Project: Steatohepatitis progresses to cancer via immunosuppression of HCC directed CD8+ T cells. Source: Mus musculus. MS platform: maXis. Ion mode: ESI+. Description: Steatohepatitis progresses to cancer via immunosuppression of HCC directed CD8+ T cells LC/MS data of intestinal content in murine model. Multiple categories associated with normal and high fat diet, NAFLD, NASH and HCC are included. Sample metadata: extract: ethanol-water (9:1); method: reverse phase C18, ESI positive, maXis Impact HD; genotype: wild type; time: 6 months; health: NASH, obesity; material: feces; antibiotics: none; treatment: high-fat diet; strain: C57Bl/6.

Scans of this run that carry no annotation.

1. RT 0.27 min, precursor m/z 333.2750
333.276 : 38
331.259 : 20
264.851 : 14
263.913 : 5
252.008 : 6
250.870 : 5
249.907 : 5
207.044 : 5
201.932 : 20
199.996 : 5
190.920 : 9
185.958 : 100
185.037 : 8
184.975 : 7
180.899 : 6
135.970 : 6
114.892 : 30
112.896 : 57

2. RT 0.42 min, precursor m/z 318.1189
302.133 : 5
183.082 : 8
182.080 : 36
166.060 : 5
165.053 : 20
137.045 : 100
136.076 : 19

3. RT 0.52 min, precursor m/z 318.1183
233.978 : 5
209.051 : 6
205.056 : 4
189.124 : 15
183.085 : 11
182.080 : 83
171.111 : 6
165.053 : 18
147.113 : 6
147.044 : 6
143.116 : 9
138.039 : 6
137.045 : 100
136.073 : 14
132.100 : 12
129.105 : 7
124.989 : 5
86.096 : 9

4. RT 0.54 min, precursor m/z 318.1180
316.193 : 7
308.152 : 6
255.061 : 6
209.091 : 8
183.090 : 15
182.081 : 44
166.057 : 5
165.056 : 14
156.998 : 6
147.039 : 9
138.050 : 8
137.077 : 5
137.044 : 100
136.077 : 21
133.114 : 8
133.059 : 7
132.103 : 13
116.077 : 8

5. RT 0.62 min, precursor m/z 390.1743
388.251 : 10
371.221 : 10
361.057 : 14
345.136 : 12
302.150 : 13
258.147 : 28
227.105 : 10
197.126 : 11
183.086 : 20
182.081 : 100
165.055 : 26
136.077 : 31
132.105 : 12
130.084 : 9
129.101 : 10
123.045 : 10
86.100 : 9
84.079 : 10

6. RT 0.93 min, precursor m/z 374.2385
374.239 : 100
372.736 : 19
372.120 : 16
356.196 : 17
349.177 : 24
280.080 : 16
268.902 : 17
262.101 : 18
227.129 : 16
223.139 : 16
211.077 : 17
209.092 : 15
197.121 : 16
147.079 : 29
146.990 : 15
143.115 : 16
129.101 : 31
116.070 : 23

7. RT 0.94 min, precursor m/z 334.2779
334.280 : 100
332.261 : 67
315.169 : 46
286.696 : 23
262.151 : 25
258.147 : 42
229.113 : 24
216.094 : 64
205.118 : 41
203.164 : 26
171.075 : 32
165.971 : 26
159.108 : 30
159.038 : 30
151.045 : 23
147.113 : 30
130.015 : 27
86.095 : 42

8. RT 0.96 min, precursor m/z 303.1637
285.283 : 100
284.258 : 13
282.034 : 12
278.966 : 12
275.257 : 14
257.246 : 37
244.104 : 12
240.131 : 18
203.136 : 19
187.069 : 27
186.070 : 12
159.073 : 17
158.095 : 13
147.114 : 17
129.096 : 12
128.078 : 13
110.072 : 39
87.053 : 12

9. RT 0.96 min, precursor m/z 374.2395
374.238 : 100
372.176 : 23
355.159 : 21
339.775 : 12
335.163 : 14
332.273 : 15
310.936 : 12
275.119 : 12
206.115 : 13
204.134 : 43
191.098 : 12
187.117 : 13
147.078 : 22
143.117 : 30
137.044 : 20
129.101 : 49
128.066 : 12
83.087 : 12

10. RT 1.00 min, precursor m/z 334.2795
334.280 : 100
332.257 : 49
315.160 : 36
311.014 : 25
291.075 : 25
242.033 : 25
222.100 : 25
221.148 : 24
219.149 : 28
218.807 : 27
217.078 : 28
216.092 : 32
215.100 : 32
205.120 : 28
165.132 : 30
129.101 : 27
98.984 : 28
86.093 : 25

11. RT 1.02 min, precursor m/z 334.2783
334.282 : 100
332.260 : 91
315.169 : 78
233.116 : 34
233.060 : 34
228.136 : 39
207.075 : 43
200.069 : 34
189.053 : 35
179.074 : 35
171.076 : 50
161.075 : 48
147.114 : 35
141.092 : 35
137.045 : 34
130.087 : 39
126.054 : 39
84.048 : 46

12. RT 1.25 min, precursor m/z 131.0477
131.047 : 54
113.092 : 7
113.054 : 6
103.054 : 100
101.009 : 9
90.059 : 10
86.097 : 15

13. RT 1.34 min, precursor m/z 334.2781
332.263 : 100
313.048 : 29
297.149 : 44
269.037 : 31
267.915 : 32
260.025 : 29
217.075 : 52
216.102 : 37
201.120 : 30
188.125 : 36
188.054 : 27
187.104 : 50
176.102 : 27
173.132 : 29
165.101 : 26
159.024 : 38
136.995 : 28
135.115 : 29

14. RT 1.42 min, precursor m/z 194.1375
194.137 : 80
192.129 : 48
186.849 : 24
175.024 : 25
174.963 : 39
171.992 : 47
171.024 : 21
170.090 : 28
162.101 : 25
153.978 : 38
150.965 : 27
148.975 : 31
142.948 : 26
135.044 : 100
129.090 : 21
128.983 : 25
116.990 : 26
84.046 : 25

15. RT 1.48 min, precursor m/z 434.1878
434.190 : 100
432.247 : 5
417.164 : 3
416.182 : 5
416.161 : 4
392.182 : 11
374.171 : 4
324.164 : 3
289.167 : 3
272.145 : 4
257.194 : 8
201.067 : 11
170.092 : 3
169.096 : 13
138.048 : 6
137.044 : 24
127.086 : 5
110.099 : 3

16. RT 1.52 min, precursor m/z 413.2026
413.204 : 78
411.224 : 8
255.007 : 4
244.163 : 7
227.102 : 16
217.117 : 4
209.091 : 9
200.111 : 6
199.106 : 34
188.106 : 10
187.106 : 100
138.056 : 4
137.042 : 6

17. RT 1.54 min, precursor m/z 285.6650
284.160 : 9
275.258 : 5
258.249 : 5
257.246 : 19
244.164 : 25
208.139 : 5
207.133 : 11
187.109 : 4
175.114 : 5
169.096 : 7
159.075 : 25
153.039 : 100
147.113 : 8
141.104 : 8
136.011 : 6
133.047 : 5
131.080 : 39
129.103 : 5

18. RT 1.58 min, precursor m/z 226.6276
219.784 : 11
208.117 : 16
207.109 : 34
185.996 : 10
175.116 : 10
164.063 : 11
159.071 : 12
158.017 : 12
147.110 : 21
144.082 : 13
140.000 : 14
131.078 : 21
130.081 : 18
129.105 : 40
120.082 : 100
98.974 : 23
84.960 : 18
84.080 : 17

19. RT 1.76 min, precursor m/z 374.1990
374.200 : 100
367.671 : 17
365.182 : 17
355.194 : 17
247.131 : 19
246.146 : 26
243.104 : 17
213.159 : 16
187.107 : 57
185.161 : 27
159.114 : 19
147.109 : 16
136.071 : 19
130.052 : 17
129.100 : 21
86.095 : 39
84.083 : 16
84.045 : 21

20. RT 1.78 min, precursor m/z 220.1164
220.115 : 100
195.012 : 15
192.032 : 11
184.094 : 12
177.007 : 14
174.967 : 11
173.091 : 11
146.086 : 14
135.066 : 12
129.102 : 22
120.081 : 26
116.978 : 11
110.073 : 12
98.972 : 14
91.055 : 14
90.056 : 21
86.096 : 19
84.082 : 10

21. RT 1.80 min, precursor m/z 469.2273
469.229 : 100
467.245 : 12
467.161 : 8
466.756 : 8
460.212 : 12
432.278 : 8
290.097 : 27
272.089 : 11
234.143 : 12
217.080 : 23
190.090 : 7
189.086 : 31
187.106 : 12
171.071 : 8
154.049 : 12
130.085 : 9
129.101 : 15
126.050 : 10

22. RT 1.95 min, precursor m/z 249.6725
248.111 : 8
228.176 : 7
227.174 : 38
200.181 : 12
199.179 : 100
175.118 : 36
158.091 : 4
86.096 : 100

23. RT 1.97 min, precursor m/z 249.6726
248.102 : 8
233.082 : 12
228.173 : 5
227.173 : 32
200.182 : 7
199.179 : 66
185.067 : 6
175.118 : 28
168.085 : 4
158.094 : 5
140.081 : 6
116.068 : 6
112.083 : 4
87.100 : 8
86.097 : 100

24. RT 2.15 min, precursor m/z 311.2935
311.293 : 100
309.284 : 18
292.122 : 19
265.251 : 34
263.229 : 23
247.242 : 20
245.222 : 19
215.139 : 17
161.133 : 23
147.108 : 22
136.074 : 21
130.089 : 22
129.103 : 31
121.100 : 36
120.080 : 38
84.081 : 37
83.085 : 23
79.056 : 20

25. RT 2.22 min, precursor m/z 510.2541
510.253 : 100
508.268 : 26
507.758 : 15
507.261 : 13
501.256 : 12
486.252 : 16
447.216 : 10
391.192 : 12
373.173 : 16
345.177 : 21
278.113 : 13
260.090 : 33
203.065 : 25
175.070 : 12
136.076 : 27
130.085 : 12
129.104 : 12
86.097 : 38

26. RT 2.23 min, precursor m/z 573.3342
573.334 : 100
571.637 : 11
571.302 : 20
570.318 : 7
570.286 : 4
259.139 : 4
229.152 : 4
215.135 : 5
201.131 : 4
187.145 : 5
187.105 : 5
185.094 : 5
175.114 : 5
159.094 : 4
158.089 : 3
129.102 : 5
86.094 : 5
84.044 : 4

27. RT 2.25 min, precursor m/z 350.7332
349.223 : 15
342.203 : 15
213.158 : 41
207.112 : 33
185.164 : 52
182.085 : 15
173.127 : 22
171.111 : 17
157.097 : 14
143.117 : 26
139.094 : 22
136.075 : 29
130.087 : 19
129.102 : 22
120.078 : 19
116.067 : 30
86.096 : 100
84.048 : 14

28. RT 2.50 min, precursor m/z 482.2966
482.301 : 100
480.243 : 8
479.945 : 7
473.941 : 10
367.241 : 8
339.239 : 10
229.153 : 8
227.173 : 9
199.177 : 7
183.151 : 10
173.127 : 10
155.080 : 11
139.088 : 10
136.074 : 8
129.101 : 13
120.078 : 9
104.053 : 9
86.095 : 8

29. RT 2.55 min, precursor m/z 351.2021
351.206 : 100
349.657 : 28
344.224 : 24
333.201 : 16
331.151 : 28
297.116 : 29
237.140 : 24
236.137 : 45
229.152 : 38
211.126 : 14
208.147 : 29
155.113 : 16
148.045 : 15
147.108 : 20
120.079 : 35
116.068 : 38
110.070 : 62
86.097 : 35

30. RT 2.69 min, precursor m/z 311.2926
311.293 : 100
309.177 : 13
266.257 : 18
265.251 : 32
248.252 : 18
247.238 : 31
237.135 : 16
185.159 : 24
163.150 : 24
149.135 : 16
135.113 : 28
121.102 : 21
119.084 : 17
109.100 : 16
104.055 : 17
97.103 : 19
97.066 : 23
81.068 : 13

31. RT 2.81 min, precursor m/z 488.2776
488.280 : 100
486.289 : 12
486.229 : 13
454.232 : 11
431.736 : 14
392.210 : 8
252.111 : 7
244.091 : 10
243.137 : 12
211.142 : 21
201.123 : 12
183.144 : 8
136.073 : 28
130.084 : 8
129.098 : 11
120.078 : 13
86.097 : 17
84.045 : 10

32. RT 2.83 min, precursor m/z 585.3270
583.787 : 41
583.302 : 79
574.792 : 35
530.337 : 35
508.252 : 40
343.155 : 66
342.182 : 43
300.188 : 52
298.133 : 34
230.080 : 64
227.103 : 42
217.080 : 48
215.137 : 40
185.088 : 34
136.074 : 68
129.102 : 88
120.082 : 60
86.097 : 100

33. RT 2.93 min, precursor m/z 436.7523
436.754 : 100
435.248 : 21
434.892 : 17
434.247 : 43
427.744 : 16
379.219 : 15
352.191 : 15
296.169 : 19
244.168 : 21
217.143 : 19
187.087 : 17
185.079 : 14
173.124 : 18
171.115 : 26
129.099 : 31
120.079 : 73
87.108 : 15
86.097 : 40

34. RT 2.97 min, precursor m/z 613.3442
613.341 : 100
611.329 : 19
610.807 : 20
610.571 : 22
610.320 : 20
605.314 : 15
555.311 : 27
554.800 : 33
532.240 : 14
519.289 : 30
472.768 : 20
269.171 : 17
215.139 : 14
129.103 : 39
120.081 : 37
101.070 : 26
86.098 : 23
84.080 : 24

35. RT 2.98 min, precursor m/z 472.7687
472.768 : 100
470.291 : 2
429.263 : 8
428.260 : 30
409.241 : 3
408.736 : 7
370.207 : 9
352.199 : 9
331.210 : 4
299.170 : 3
243.133 : 4
242.148 : 14
230.126 : 3
169.132 : 6
143.118 : 4
120.079 : 3
101.071 : 5
86.097 : 20

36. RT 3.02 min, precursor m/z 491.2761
491.278 : 92
489.281 : 5
489.243 : 12
488.916 : 10
488.581 : 7
473.249 : 5
263.139 : 15
229.128 : 5
228.136 : 6
217.083 : 6
213.118 : 6
201.123 : 5
146.061 : 8
145.060 : 100
130.086 : 7
129.100 : 10
102.053 : 5
86.097 : 17

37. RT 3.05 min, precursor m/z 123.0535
123.053 : 100
113.969 : 19
79.053 : 8
77.038 : 8

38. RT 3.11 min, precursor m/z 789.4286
789.427 : 100
787.417 : 8
787.359 : 11
786.433 : 8
786.392 : 9
664.856 : 6
663.834 : 6
455.228 : 5
371.238 : 6
287.140 : 8
261.158 : 7
228.138 : 6
217.134 : 5
186.126 : 7
183.117 : 7
159.110 : 10
143.081 : 5
136.074 : 8

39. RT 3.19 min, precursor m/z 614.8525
614.849 : 100
613.343 : 38
613.297 : 30
612.303 : 26
611.813 : 24
605.847 : 23
502.265 : 31
474.761 : 29
242.192 : 26
229.152 : 27
229.120 : 33
195.077 : 24
167.079 : 22
157.097 : 26
136.076 : 27
129.103 : 38
120.079 : 42
86.097 : 66

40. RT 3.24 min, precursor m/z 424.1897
424.184 : 6
422.255 : 5
382.227 : 5
381.223 : 8
310.176 : 6
304.171 : 14
303.170 : 100
196.130 : 5
181.103 : 6
180.100 : 91
168.139 : 4
124.075 : 8
120.080 : 4
86.095 : 7

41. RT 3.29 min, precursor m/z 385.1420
383.202 : 6
304.171 : 16
303.169 : 100
181.106 : 9
180.100 : 77
124.076 : 10

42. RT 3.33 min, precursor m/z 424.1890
424.185 : 29
407.271 : 4
304.174 : 10
303.169 : 100
281.127 : 4
180.100 : 55
124.075 : 9
116.072 : 4
86.097 : 13

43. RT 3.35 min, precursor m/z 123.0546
123.057 : 100
120.031 : 7
113.961 : 19
107.950 : 7
90.947 : 6

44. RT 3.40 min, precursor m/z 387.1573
385.288 : 6
373.119 : 9
370.913 : 7
351.226 : 6
336.153 : 7
306.192 : 7
305.189 : 14
302.202 : 6
244.166 : 6
221.128 : 6
181.100 : 17
180.101 : 100
173.131 : 8
134.093 : 8
132.010 : 6
130.062 : 9
86.098 : 10
84.081 : 6

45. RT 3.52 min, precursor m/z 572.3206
572.322 : 100
570.189 : 20
569.782 : 27
569.291 : 36
516.291 : 50
455.255 : 20
399.229 : 22
357.160 : 20
342.190 : 23
255.141 : 42
251.103 : 19
201.124 : 19
185.128 : 27
169.132 : 19
129.097 : 35
120.079 : 23
86.097 : 71
84.043 : 23

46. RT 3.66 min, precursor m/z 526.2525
524.372 : 6
524.305 : 7
524.276 : 7
523.373 : 14
523.244 : 6
517.236 : 4
505.161 : 5
428.278 : 6
375.177 : 7
283.167 : 4
280.235 : 9
279.231 : 22
151.055 : 9
150.058 : 100
133.032 : 8
129.101 : 8
86.095 : 6

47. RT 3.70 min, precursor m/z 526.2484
280.235 : 4
279.229 : 17
150.057 : 100
133.031 : 18
104.052 : 9
86.097 : 4

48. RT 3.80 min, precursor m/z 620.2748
620.279 : 100
618.342 : 18
602.271 : 17
546.073 : 16
545.820 : 24
545.564 : 29
505.206 : 30
360.193 : 22
261.090 : 28
255.144 : 15
245.125 : 20
233.093 : 30
219.130 : 18
217.132 : 49
160.075 : 17
129.099 : 28
116.070 : 31
86.097 : 24

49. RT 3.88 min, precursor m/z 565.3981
565.395 : 100
563.367 : 15
532.760 : 7
470.323 : 8
455.197 : 8
423.161 : 10
395.479 : 12
395.184 : 8
389.706 : 8
367.170 : 7
297.138 : 11
226.154 : 7
200.142 : 10
158.096 : 10
132.100 : 13
120.080 : 14
102.053 : 7
86.098 : 19

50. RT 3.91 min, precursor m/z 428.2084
428.214 : 37
426.278 : 6
426.161 : 5
420.265 : 5
375.221 : 6
333.203 : 5
329.232 : 6
313.236 : 5
263.198 : 5
239.174 : 5
191.131 : 4
147.031 : 11
146.027 : 100
143.114 : 6
140.044 : 5
138.102 : 4
120.084 : 8
95.087 : 5

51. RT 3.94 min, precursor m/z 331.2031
331.203 : 100
329.253 : 12
315.194 : 11
315.165 : 12
313.204 : 10
312.293 : 10
267.040 : 11
264.215 : 10
240.174 : 18
210.178 : 13
197.106 : 11
193.079 : 14
187.075 : 11
148.066 : 10
121.063 : 12
116.068 : 10
98.066 : 10
86.018 : 12

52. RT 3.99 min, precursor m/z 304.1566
304.158 : 100
291.164 : 6
287.130 : 10
286.101 : 6
285.309 : 6
258.117 : 13
213.115 : 9
202.921 : 6
202.111 : 8
202.045 : 7
201.148 : 8
157.100 : 8
155.127 : 8
154.122 : 7
153.095 : 7
141.071 : 7
132.012 : 9
109.100 : 11

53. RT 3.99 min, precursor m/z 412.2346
412.230 : 19
410.223 : 11
359.183 : 18
358.212 : 15
296.226 : 12
295.224 : 100
280.231 : 14
279.230 : 73
277.217 : 46
277.189 : 14
189.111 : 23
179.147 : 14
171.098 : 24
163.111 : 14
161.130 : 10
155.106 : 10
151.110 : 19
95.087 : 18

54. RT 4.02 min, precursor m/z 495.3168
495.318 : 12
493.260 : 6
451.163 : 9
436.208 : 10
380.260 : 8
369.191 : 7
351.186 : 8
313.177 : 7
312.196 : 16
253.105 : 7
221.154 : 6
214.124 : 17
213.122 : 100
184.072 : 31
129.101 : 7
120.079 : 11
86.095 : 8
85.085 : 6

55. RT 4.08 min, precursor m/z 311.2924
311.290 : 96
282.830 : 18
275.203 : 24
267.171 : 100
266.253 : 33
265.254 : 68
265.155 : 15
263.209 : 16
260.124 : 17
247.240 : 39
246.228 : 17
245.223 : 20
214.107 : 16
177.128 : 15
125.131 : 18
123.114 : 22
109.102 : 16
81.071 : 18

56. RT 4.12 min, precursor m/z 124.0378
124.039 : 100
114.969 : 8
113.963 : 8
107.084 : 6
80.054 : 7

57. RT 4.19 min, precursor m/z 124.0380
124.087 : 10
124.057 : 16
124.039 : 85
123.055 : 100

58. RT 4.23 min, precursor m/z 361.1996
361.203 : 100
340.231 : 21
323.237 : 18
323.190 : 23
312.131 : 18
307.192 : 17
291.189 : 21
279.186 : 18
277.214 : 24
270.238 : 18
267.230 : 20
226.161 : 19
199.106 : 17
188.124 : 20
151.081 : 19
149.095 : 19
110.070 : 16
93.071 : 21

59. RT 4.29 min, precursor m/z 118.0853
118.084 : 100
107.006 : 14

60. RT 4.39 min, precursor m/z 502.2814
502.288 : 100
481.145 : 17
439.291 : 19
385.255 : 15
373.277 : 21
371.246 : 32
371.146 : 21
367.230 : 15
347.127 : 16
315.201 : 24
293.204 : 29
277.210 : 15
255.189 : 15
253.167 : 18
230.104 : 18
229.072 : 15
161.102 : 15
144.085 : 18

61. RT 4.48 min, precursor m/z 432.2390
432.242 : 100
430.298 : 10
430.265 : 11
430.227 : 14
414.237 : 10
413.277 : 9
396.221 : 10
395.292 : 11
368.216 : 11
335.219 : 28
333.198 : 14
311.218 : 13
258.112 : 10
240.102 : 14
209.149 : 12
156.077 : 10
146.028 : 18
118.085 : 11

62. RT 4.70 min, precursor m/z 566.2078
545.191 : 11
544.194 : 18
543.193 : 100
526.183 : 5
525.638 : 4
525.180 : 38
463.234 : 6
446.230 : 9
445.226 : 52
428.220 : 13
427.217 : 41
409.204 : 24
371.255 : 4

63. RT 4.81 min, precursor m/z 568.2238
547.211 : 6
546.212 : 22
545.206 : 100
529.196 : 6
528.205 : 18
527.198 : 82
510.196 : 6
509.185 : 7
465.264 : 4
448.247 : 5
447.241 : 16
430.230 : 9
429.231 : 28
412.222 : 10
411.219 : 50
394.212 : 10
393.209 : 39
373.275 : 9

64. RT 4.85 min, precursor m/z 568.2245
547.214 : 7
546.210 : 18
545.208 : 100
529.204 : 5
528.199 : 17
527.198 : 66
509.186 : 16
491.176 : 5
465.252 : 5
447.239 : 18
430.228 : 8
429.229 : 24
412.220 : 5
411.219 : 49
394.216 : 8
393.206 : 20

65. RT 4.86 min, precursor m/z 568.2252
546.214 : 20
545.208 : 100
529.195 : 9
528.199 : 21
527.198 : 85
510.186 : 6
509.185 : 9
466.254 : 6
465.248 : 8
448.244 : 6
447.239 : 24
430.234 : 12
429.230 : 43
412.221 : 20
411.218 : 64
394.211 : 15
393.208 : 37
373.278 : 5

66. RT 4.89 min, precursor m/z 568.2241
547.210 : 7
546.208 : 24
545.208 : 100
528.197 : 12
527.197 : 47
509.184 : 6
491.176 : 7
447.239 : 13
430.233 : 6
429.228 : 20
412.222 : 9
411.219 : 39
394.213 : 8
393.207 : 16

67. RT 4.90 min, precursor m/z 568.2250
547.204 : 8
546.214 : 18
545.208 : 100
529.206 : 4
528.207 : 8
527.198 : 42
509.185 : 6
487.298 : 8
469.293 : 7
447.239 : 18
430.236 : 5
429.228 : 16
412.233 : 5
411.220 : 28
394.215 : 7
393.207 : 15
373.271 : 7
355.263 : 4

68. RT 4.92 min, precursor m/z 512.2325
431.280 : 5
414.270 : 28
413.266 : 100
398.309 : 4
397.310 : 15
379.298 : 5
373.271 : 9
356.265 : 4
355.260 : 4

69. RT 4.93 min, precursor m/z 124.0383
124.088 : 21
124.037 : 100
123.966 : 2
123.090 : 8
123.055 : 66

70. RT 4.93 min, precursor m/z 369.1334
369.137 : 100
367.231 : 16
355.262 : 83
353.236 : 35
349.205 : 15
337.263 : 16
333.211 : 32
319.233 : 24
313.079 : 19
244.145 : 17
183.115 : 39
157.102 : 26
144.091 : 18
142.940 : 18
133.103 : 30
131.082 : 19
109.097 : 15
97.104 : 15

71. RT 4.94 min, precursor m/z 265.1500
263.152 : 75
254.141 : 44
237.163 : 25
236.130 : 30
224.123 : 100
215.116 : 33
212.104 : 25
206.113 : 34
190.080 : 22
185.083 : 26
177.082 : 31
174.130 : 22
163.062 : 23
161.067 : 20
150.062 : 23
133.040 : 22
110.105 : 21
85.065 : 34

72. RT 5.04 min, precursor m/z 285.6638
283.156 : 9
274.154 : 17
272.154 : 100
271.122 : 9
263.149 : 34
260.143 : 49
254.147 : 19
251.141 : 47
243.136 : 9
242.136 : 90
234.138 : 9
233.129 : 27
224.124 : 77
215.121 : 50
206.116 : 31
172.081 : 12
164.076 : 11
163.074 : 10

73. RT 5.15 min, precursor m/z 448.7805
447.236 : 47
437.272 : 100
431.308 : 27
429.228 : 63
414.311 : 24
413.308 : 29
411.227 : 24
401.253 : 44
395.295 : 26
391.284 : 31
373.272 : 54
371.250 : 27
356.260 : 23
355.267 : 99
353.255 : 24
337.254 : 23
255.213 : 31
159.113 : 25

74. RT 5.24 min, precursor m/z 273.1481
267.171 : 29
263.789 : 33
262.144 : 51
256.109 : 30
255.238 : 28
254.145 : 53
253.738 : 31
253.139 : 48
250.131 : 43
249.122 : 30
236.126 : 28
233.131 : 45
224.124 : 100
223.144 : 25
196.091 : 27
164.081 : 26
163.108 : 27
156.069 : 28
